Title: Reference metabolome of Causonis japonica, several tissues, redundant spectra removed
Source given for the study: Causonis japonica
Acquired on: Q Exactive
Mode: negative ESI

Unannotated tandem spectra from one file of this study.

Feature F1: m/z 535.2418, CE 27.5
{"peak_list": [[75.008, 999], [167.107, 838], [59.013, 745], [163.061, 302], [101.023, 279], [71.013, 265], [89.023, 181], [103.039, 172], [307.104, 170], [125.024, 166], [73.028, 121], [85.028, 117], [119.034, 93], [72.992, 92], [61.987, 67], [168.111, 51], [247.083, 50], [205.072, 45], [145.050, 42], [113.023, 39], [87.008, 38], [83.013, 36], [143.035, 32], [475.211, 31]]}

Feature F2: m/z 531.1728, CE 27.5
{"peak_list": [[59.013, 999], [325.130, 570], [221.118, 515], [487.183, 216], [75.008, 172], [265.108, 162], [285.041, 157], [239.129, 142], [83.049, 128], [89.023, 119], [71.013, 118], [107.086, 116], [203.107, 105], [447.094, 97], [72.992, 84], [119.034, 81], [151.076, 76], [101.023, 75], [283.120, 75], [133.066, 72], [307.119, 72], [326.134, 67], [113.024, 62], [445.173, 60], [82.953, 55], [175.112, 53], [185.097, 53], [281.139, 49]]}

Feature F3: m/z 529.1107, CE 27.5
{"peak_list": [[269.046, 999], [113.024, 345], [59.013, 244], [445.078, 234], [85.028, 191], [178.998, 184], [151.003, 159], [71.013, 152], [82.953, 146], [191.034, 140], [75.008, 127], [301.202, 126], [311.057, 121], [175.024, 99], [125.024, 97], [61.987, 92], [335.068, 92], [353.078, 89], [96.959, 80], [72.992, 78], [107.013, 75], [99.008, 68], [95.013, 67], [285.041, 62], [270.050, 60], [78.958, 57], [169.014, 53], [65.002, 49]]}

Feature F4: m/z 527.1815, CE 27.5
{"peak_list": [[527.181, 999], [80.964, 435], [225.007, 178], [94.980, 107], [164.986, 89], [79.956, 65], [152.986, 56], [71.013, 50], [148.991, 46], [78.985, 44], [122.975, 40], [134.975, 33], [209.118, 26], [299.044, 25], [125.024, 24], [106.980, 22], [85.028, 21], [101.023, 20], [206.997, 20], [182.996, 19], [243.018, 17], [87.008, 16], [73.028, 14]]}

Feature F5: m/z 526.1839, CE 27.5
{"peak_list": [[450.168, 999], [283.073, 868], [526.184, 816], [326.091, 211], [451.172, 171], [255.077, 163], [75.008, 141], [284.077, 116], [257.057, 104], [187.015, 98], [269.057, 68], [59.013, 66], [311.068, 61], [325.083, 59], [199.051, 54], [258.064, 52], [241.062, 51], [150.092, 47], [227.046, 45], [254.982, 45], [71.013, 40], [200.022, 38], [229.061, 37], [80.964, 34], [243.040, 34], [298.096, 33]]}

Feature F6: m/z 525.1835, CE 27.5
{"peak_list": [[121.029, 999], [59.013, 794], [167.071, 632], [101.023, 524], [71.013, 519], [163.061, 472], [254.982, 393], [179.071, 353], [73.028, 300], [89.023, 246], [205.072, 216], [96.959, 191], [165.055, 190], [149.060, 189], [85.028, 185], [87.008, 176], [93.033, 170], [103.039, 169], [75.008, 159], [431.156, 149], [146.037, 147], [175.024, 144], [315.125, 143], [131.034, 130], [139.039, 130], [143.034, 128], [113.024, 119], [115.003, 114]]}

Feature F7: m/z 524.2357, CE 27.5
{"peak_list": [[61.987, 999], [59.013, 34]]}

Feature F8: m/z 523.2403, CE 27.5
{"peak_list": [[209.118, 999], [59.013, 160], [253.093, 133], [227.129, 130], [343.155, 119], [71.013, 96], [210.122, 72], [89.024, 57], [101.023, 56], [75.008, 53], [70.071, 49], [463.217, 43], [83.049, 39], [85.028, 37], [163.112, 35]]}

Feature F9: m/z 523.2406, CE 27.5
{"peak_list": [[59.013, 999], [163.061, 800], [101.023, 691], [71.013, 506], [463.220, 478], [61.987, 448], [73.028, 378], [89.023, 325], [85.028, 237], [205.072, 232], [103.039, 225], [119.034, 163], [143.034, 148], [96.959, 140], [113.024, 129], [161.045, 106], [131.034, 101], [87.008, 98], [145.050, 87], [72.992, 74], [115.039, 67], [505.064, 64], [464.220, 60], [75.008, 49], [331.176, 48], [125.023, 44], [83.013, 41], [87.044, 39]]}

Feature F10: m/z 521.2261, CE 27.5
{"peak_list": [[59.013, 999], [167.107, 806], [89.023, 700], [71.013, 659], [293.089, 488], [149.045, 319], [101.023, 279], [131.034, 219], [125.024, 178], [113.024, 168], [85.028, 121], [73.028, 90], [461.243, 90], [191.056, 83], [119.034, 62], [359.282, 56], [75.007, 54], [87.008, 49], [72.992, 43], [83.013, 43], [97.028, 41], [315.182, 41], [168.110, 40], [60.016, 39], [294.092, 36], [143.035, 34], [233.066, 33], [161.045, 32]]}

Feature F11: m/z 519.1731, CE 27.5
{"peak_list": [[151.039, 999], [59.013, 808], [71.013, 450], [101.023, 373], [125.024, 345], [163.061, 324], [89.023, 288], [103.039, 280], [307.104, 263], [73.028, 166], [85.028, 159], [119.034, 154], [121.029, 116], [91.018, 107], [247.083, 102], [137.024, 95], [93.034, 93], [97.029, 60], [145.050, 58], [113.023, 49], [81.033, 42], [152.043, 42], [427.126, 42], [69.033, 41], [83.013, 39], [143.034, 37], [96.959, 33], [119.013, 33]]}

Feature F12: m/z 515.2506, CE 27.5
{"peak_list": [[59.013, 999], [71.013, 54], [96.959, 35], [101.023, 32]]}

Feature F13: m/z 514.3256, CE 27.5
{"peak_list": [[61.987, 999]]}

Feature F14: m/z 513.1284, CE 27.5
{"peak_list": [[96.959, 999], [96.968, 168], [98.024, 93], [78.958, 91], [59.013, 32]]}

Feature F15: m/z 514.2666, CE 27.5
{"peak_list": [[59.013, 999], [75.008, 313], [225.150, 295], [428.266, 252], [470.276, 195], [115.076, 132], [183.139, 123], [410.256, 123], [158.118, 113], [61.987, 106], [71.049, 106], [156.103, 98], [71.013, 70], [101.023, 62], [127.040, 62], [514.266, 61], [72.992, 48], [73.028, 46], [111.081, 35], [429.271, 33], [85.028, 31], [153.092, 31]]}

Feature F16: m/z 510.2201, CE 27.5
{"peak_list": [[61.987, 999], [75.008, 143], [450.233, 52], [59.013, 40]]}

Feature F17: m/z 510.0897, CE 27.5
{"peak_list": [[285.041, 999], [447.094, 570], [75.008, 104], [59.013, 102], [286.044, 84], [448.098, 78], [133.029, 54], [434.172, 53], [151.003, 39], [71.013, 36], [284.034, 36], [61.987, 35], [101.024, 33]]}

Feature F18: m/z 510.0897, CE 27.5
{"peak_list": [[285.041, 999], [447.094, 929], [284.033, 443], [448.097, 128], [286.044, 87], [61.987, 70]]}

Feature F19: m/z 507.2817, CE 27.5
{"peak_list": [[507.282, 999], [59.013, 457], [71.013, 134], [101.023, 134], [85.028, 82], [113.024, 66], [73.028, 60], [447.260, 53], [331.047, 47], [83.013, 34], [75.008, 32], [89.023, 31], [489.270, 30], [175.024, 28], [99.008, 25], [139.076, 25], [111.008, 22], [61.987, 20], [139.003, 20], [95.013, 18], [109.065, 16], [57.033, 15], [87.008, 15], [161.045, 15], [72.992, 14], [111.081, 14], [119.034, 14], [269.046, 14]]}

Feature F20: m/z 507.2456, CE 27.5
{"peak_list": [[59.013, 999], [89.023, 739], [149.045, 690], [71.013, 506], [447.224, 457], [101.023, 395], [131.034, 319], [191.056, 180], [113.024, 131], [145.029, 129], [463.256, 110], [73.028, 105], [75.008, 103], [85.028, 93], [119.034, 86], [448.230, 65], [119.049, 52], [87.008, 48], [117.034, 48], [83.013, 33], [72.992, 32], [163.040, 31]]}

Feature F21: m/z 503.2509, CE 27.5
{"peak_list": [[59.013, 999], [459.223, 262], [71.013, 131], [101.023, 101], [113.024, 101], [73.029, 94], [78.958, 94], [399.240, 91], [85.028, 65], [96.968, 60], [89.023, 50], [460.227, 41], [75.008, 35], [161.045, 31]]}

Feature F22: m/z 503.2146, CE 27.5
{"peak_list": [[59.013, 999], [459.224, 639], [71.013, 350], [101.023, 218], [89.023, 208], [73.028, 168], [113.024, 114], [460.227, 103], [85.028, 94], [78.958, 91], [149.045, 80], [75.008, 68], [417.214, 59], [96.969, 53], [131.035, 50], [87.008, 49], [96.959, 47], [119.034, 46], [175.025, 45], [83.013, 39], [99.008, 31], [115.003, 31]]}

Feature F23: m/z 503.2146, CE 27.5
{"peak_list": [[59.013, 999], [459.224, 639], [71.013, 350], [101.023, 218], [89.023, 208], [73.028, 168], [113.024, 114], [460.227, 103], [85.028, 94], [78.958, 91], [149.045, 80], [75.008, 68], [417.214, 59], [96.969, 53], [131.035, 50], [87.008, 49], [96.959, 47], [119.034, 46], [175.025, 45], [83.013, 39], [99.008, 31], [115.003, 31]]}

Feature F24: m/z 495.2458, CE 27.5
{"peak_list": [[435.224, 999], [59.013, 636], [71.013, 461], [289.166, 410], [101.023, 356], [85.028, 224], [73.028, 198], [113.024, 193], [161.045, 171], [83.013, 109], [436.228, 109], [89.023, 75], [99.008, 71], [125.024, 57], [75.008, 51], [103.039, 46], [61.987, 42], [163.061, 42], [290.170, 41], [57.033, 35], [119.034, 33], [95.013, 32], [97.029, 31]]}

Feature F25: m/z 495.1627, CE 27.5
{"peak_list": [[271.109, 999], [209.118, 255], [61.987, 225], [59.013, 214], [136.076, 158], [71.013, 123], [89.023, 105], [272.113, 99], [108.045, 95], [495.162, 79], [101.023, 73], [162.056, 62], [253.096, 58], [119.034, 42], [113.024, 39], [85.029, 31]]}

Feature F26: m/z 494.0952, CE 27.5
{"peak_list": [[61.987, 999], [271.109, 370], [166.050, 187], [431.099, 144], [59.013, 110], [268.038, 94], [148.040, 76], [331.131, 65], [332.134, 62], [167.054, 55], [71.013, 54], [209.118, 54], [136.076, 46], [269.046, 43], [89.023, 39], [138.055, 39], [101.023, 37]]}

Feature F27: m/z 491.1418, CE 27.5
{"peak_list": [[59.013, 999], [257.140, 260], [299.151, 199], [239.129, 195], [75.008, 157], [403.162, 129], [72.992, 106], [71.049, 99], [361.151, 89], [69.033, 69], [71.013, 50], [195.139, 40], [285.042, 37], [343.142, 31]]}

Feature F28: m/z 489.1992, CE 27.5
{"peak_list": [[429.177, 999], [59.013, 932], [283.119, 571], [71.013, 500], [101.023, 431], [85.028, 246], [73.028, 206], [285.041, 205], [161.045, 201], [113.024, 192], [83.013, 163], [430.181, 129], [89.023, 78], [99.008, 73], [284.122, 42], [125.024, 40], [95.013, 38], [163.060, 37], [57.034, 34], [55.018, 33], [159.029, 31]]}

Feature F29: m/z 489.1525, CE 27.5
{"peak_list": [[175.024, 999], [115.003, 517], [59.013, 358], [157.014, 255], [87.008, 247], [71.013, 162], [427.152, 130], [139.003, 128], [313.120, 110], [269.130, 99], [371.126, 82], [409.141, 82], [111.008, 61], [489.159, 47], [429.131, 45], [83.013, 39], [176.028, 34], [343.131, 31]]}

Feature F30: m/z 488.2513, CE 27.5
{"peak_list": [[98.024, 999], [59.013, 752], [96.959, 417], [121.029, 376], [102.019, 369], [71.013, 365], [101.023, 302], [89.023, 276], [428.230, 228], [58.029, 212], [113.023, 154], [75.008, 138], [161.045, 115], [119.034, 112], [110.024, 110], [387.202, 94], [99.008, 85], [85.028, 80], [96.968, 79], [73.028, 67], [98.955, 62], [99.019, 62], [87.008, 59], [78.958, 57], [61.987, 55], [179.056, 55], [103.003, 41], [84.019, 40]]}
